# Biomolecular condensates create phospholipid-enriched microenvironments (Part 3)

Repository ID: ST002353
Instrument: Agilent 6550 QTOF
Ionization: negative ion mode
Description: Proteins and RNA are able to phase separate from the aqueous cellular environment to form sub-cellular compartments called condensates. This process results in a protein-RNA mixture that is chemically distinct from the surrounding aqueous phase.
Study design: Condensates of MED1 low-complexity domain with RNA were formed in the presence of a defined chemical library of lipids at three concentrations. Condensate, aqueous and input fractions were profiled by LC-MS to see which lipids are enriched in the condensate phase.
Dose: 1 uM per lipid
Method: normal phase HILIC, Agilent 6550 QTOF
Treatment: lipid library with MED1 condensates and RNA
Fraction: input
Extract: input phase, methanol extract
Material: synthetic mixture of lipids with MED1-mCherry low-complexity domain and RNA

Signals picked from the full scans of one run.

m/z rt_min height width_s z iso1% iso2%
297.243 8.46 7.3e3 18 - - -
563.022 8.46 7.2e3 9 - - -
499.014 8.46 7.0e3 18 - - -
581.018 8.46 6.6e3 17 - - -
285.270 8.46 6.3e3 18 - - -
539.018 8.46 6.1e3 15 - - -
364.016 8.46 6.1e3 7 - - -
573.016 8.46 5.7e3 17 - - -
199.171 8.48 3.4e4 98 - - -
211.134 8.48 2.1e4 73 - - -
323.020 8.48 2.0e4 19 - - -
182.989 8.48 1.8e4 39 - - -
276.997 8.48 1.5e4 47 - - -
509.003 8.48 1.4e4 19 - - -
250.146 8.48 1.2e4 54 - - -
435.006 8.48 9.3e3 20 - - -
845.048 8.48 8.5e3 15 - - -
507.015 8.48 8.0e3 16 - - -
187.998 8.48 7.9e3 27 - - -
525.016 8.48 7.9e3 20 - - -
634.060 8.48 7.5e3 17 - - -
73.029 8.48 7.5e3 17 - - -
595.021 8.48 7.1e3 7 - - -
535.015 8.48 6.3e3 17 - - -
113.989 8.48 6.1e3 6 - - -
213.186 8.49 2.2e4 71 - - -
156.928 8.49 2.2e4 48 - - -
173.957 8.49 1.8e4 26 - - -
530.990 8.49 1.6e4 18 - - -
129.092 8.49 1.6e4 69 - - -
270.991 8.49 1.3e4 56 - - -
259.005 8.49 1.2e4 52 - - -
284.941 8.49 1.0e4 18 - - -
459.004 8.49 8.1e3 13 - - -
401.013 8.49 7.2e3 17 - - -
628.951 8.49 7.2e3 10 - - -
415.014 8.49 6.9e3 16 - - -
453.006 8.49 6.7e3 14 - - -
497.016 8.49 6.4e3 11 - - -
251.092 8.49 6.4e3 5 - - -
432.016 8.49 6.2e3 11 - - -
231.007 8.51 1.2e4 16 - - -
182.012 8.51 1.0e4 18 - - -
792.574 8.51 8.9e3 7 - - -
197.155 8.51 7.7e3 16 - - -
194.089 8.51 6.6e3 14 - - -
310.011 8.51 6.5e3 9 - - -
513.019 8.51 6.3e3 15 - - -
356.889 8.51 6.2e3 14 - - -
207.139 8.53 3.0e4 89 - - -
193.037 8.53 1.1e4 14 - - -
270.252 8.53 9.8e3 51 - - -
304.022 8.53 9.7e3 19 - - -
92.996 8.53 9.7e3 52 - - -
149.046 8.53 9.5e3 6 - - -
491.006 8.53 8.4e3 11 - - -
407.142 8.53 8.4e3 16 - - -
371.004 8.53 7.8e3 5 - - -
129.019 8.53 7.8e3 7 - - -
252.133 8.53 7.5e3 13 - - -
443.015 8.53 7.4e3 18 - - -
210.993 8.54 1.6e4 9 - - -
152.988 8.54 1.6e4 8 - - -
274.897 8.54 1.5e4 23 - - -
236.884 8.54 1.2e4 9 - - -
314.869 8.54 1.1e4 10 - - -
418.076 8.54 1.0e4 4 - - -
226.003 8.54 9.7e3 15 - - -
195.926 8.54 9.4e3 6 - - -
177.935 8.54 9.1e3 17 - - -
170.012 8.54 7.6e3 17 - - -
272.015 8.54 7.6e3 6 - - -
178.963 8.54 7.4e3 15 - - -
429.014 8.54 6.5e3 14 - - -
173.081 8.56 2.7e4 20 - - -
336.859 8.56 1.9e4 20 - - -
244.989 8.56 1.8e4 72 - - -
183.004 8.56 1.3e4 18 - - -
281.248 8.56 9.8e3 51 - - -
158.939 8.56 9.2e3 52 - - -
337.205 8.56 8.3e3 18 - - -
218.946 8.56 8.1e3 12 - - -
448.025 8.56 8.1e3 16 - - -
131.945 8.56 8.1e3 19 - - -
225.146 8.56 7.7e3 18 - - -
456.808 8.56 7.3e3 11 - - -
128.998 8.56 7.1e3 16 - - -
352.019 8.56 6.3e3 9 - - -
181.087 8.56 6.0e3 7 - - -
178.072 8.58 2.2e4 13 - - -
330.027 8.58 1.4e4 9 - - -
205.160 8.58 1.1e4 51 - - -
282.030 8.58 9.6e3 13 - - -
409.004 8.58 9.6e3 52 - - -
127.002 8.58 8.8e3 19 - - -
61.018 8.58 8.6e3 22 - - -
283.009 8.58 7.6e3 11 - - -
407.016 8.58 7.5e3 18 - - -
363.014 8.58 7.4e3 6 - - -
162.023 8.58 6.8e3 19 - - -
353.342 8.58 6.6e3 7 - - -
650.933 8.58 5.9e3 6 - - -
208.021 8.58 5.8e3 8 - - -
241.217 8.60 3.7e4 126 - - -
97.960 8.60 3.0e4 46 - - -
334.863 8.60 2.5e4 26 - - -
185.155 8.60 1.7e4 71 - - -
441.009 8.60 9.9e3 52 - - -
135.971 8.60 9.8e3 51 - - -
273.012 8.60 9.4e3 7 - - -
377.002 8.60 8.5e3 10 - - -
381.008 8.60 6.9e3 7 - - -
192.911 8.60 6.6e3 16 - - -
274.014 8.60 6.5e3 6 - - -
126.905 8.60 6.2e3 11 - - -
351.220 8.61 3.8e4 95 - - -
157.123 8.61 3.0e4 86 - - -
331.036 8.61 2.2e4 13 - - -
173.955 8.61 1.9e4 12 - - -
348.903 8.61 1.5e4 36 - - -
408.999 8.61 1.0e4 15 - - -
269.212 8.61 7.4e3 9 - - -
201.113 8.61 7.0e3 19 - - -
406.160 8.61 6.9e3 13 - - -
473.016 8.61 6.9e3 11 - - -
452.875 8.61 6.8e3 9 - - -
425.016 8.61 6.6e3 14 - - -
345.146 8.61 6.5e3 9 - - -
267.125 8.61 5.8e3 15 - - -
543.016 8.61 5.7e3 7 - - -
374.897 8.63 1.5e4 52 - - -
270.989 8.63 1.3e4 10 - - -
296.922 8.63 1.0e4 19 - - -
178.934 8.63 6.8e3 15 - - -
237.147 8.63 6.7e3 14 - - -
139.999 8.63 6.5e3 16 - - -
114.934 8.63 6.1e3 11 - - -
605.018 8.63 5.8e3 14 - - -
579.020 8.63 5.3e3 6 - - -
365.236 8.64 1.3e4 65 - - -
206.015 8.64 7.8e3 17 - - -
405.011 8.64 7.8e3 17 - - -
412.842 8.64 7.4e3 10 - - -
242.220 8.64 7.3e3 18 - - -
371.868 8.64 7.0e3 8 - - -
372.866 8.64 6.8e3 5 - - -
395.244 8.64 6.8e3 16 - - -
266.022 8.64 6.7e3 10 - - -
101.002 8.64 6.5e3 5 - - -
204.993 8.64 6.4e3 7 - - -
547.021 8.64 5.4e3 7 - - -
559.017 8.64 5.3e3 11 - - -
242.988 8.66 2.0e4 73 - - -
455.005 8.66 1.5e4 51 - - -
227.131 8.66 1.2e4 52 - - -
530.995 8.66 1.2e4 7 - - -
116.072 8.66 8.2e3 4 - - -
79.957 8.66 7.7e3 17 - - -
430.835 8.66 7.2e3 7 - - -
116.036 8.66 7.1e3 6 - - -
381.013 8.66 6.6e3 4 - - -
338.015 8.66 6.4e3 18 - - -
237.001 8.66 6.4e3 9 - - -
483.022 8.66 6.1e3 6 - - -
464.023 8.66 5.8e3 9 - - -
709.091 8.68 6.5e3 8 - - -
384.019 8.68 6.4e3 18 - - -
275.165 8.69 1.7e4 69 - - -
358.020 8.69 1.1e4 29 - - -
185.117 8.69 9.2e3 18 - - -
324.918 8.69 7.4e3 16 - - -
208.935 8.69 7.1e3 11 - - -
204.062 8.69 6.9e3 5 - - -
367.213 8.69 6.7e3 17 - - -
115.040 8.69 6.4e3 8 - - -
236.003 8.69 6.0e3 7 - - -
60.017 8.71 3.8e4 181 - - -
249.975 8.71 1.7e4 6 - - -
147.030 8.71 1.1e4 14 - - -
423.012 8.71 9.6e3 52 - - -
330.024 8.71 8.8e3 17 - - -
279.195 8.71 8.6e3 19 - - -
517.008 8.71 7.9e3 13 - - -
186.085 8.71 7.9e3 15 - - -
276.046 8.73 2.9e4 16 - - -
243.087 8.73 2.3e4 10 - - -
401.995 8.73 1.8e4 10 - - -
382.017 8.74 1.5e4 14 - - -
516.000 8.74 1.1e4 10 - - -
134.018 8.74 9.7e3 10 - - -
404.006 8.74 8.9e3 9 - - -
284.049 8.76 3.8e4 14 - - -
525.143 8.76 3.2e4 10 - - -
364.033 8.76 1.1e4 11 - - -
244.057 8.76 1.1e4 13 - - -
393.267 8.78 8.2e3 47 - - -
174.088 8.79 2.3e4 18 - - -
249.979 8.79 1.7e4 6 - - -
182.994 8.79 1.6e4 23 - - -
221.072 8.79 8.5e3 13 - - -
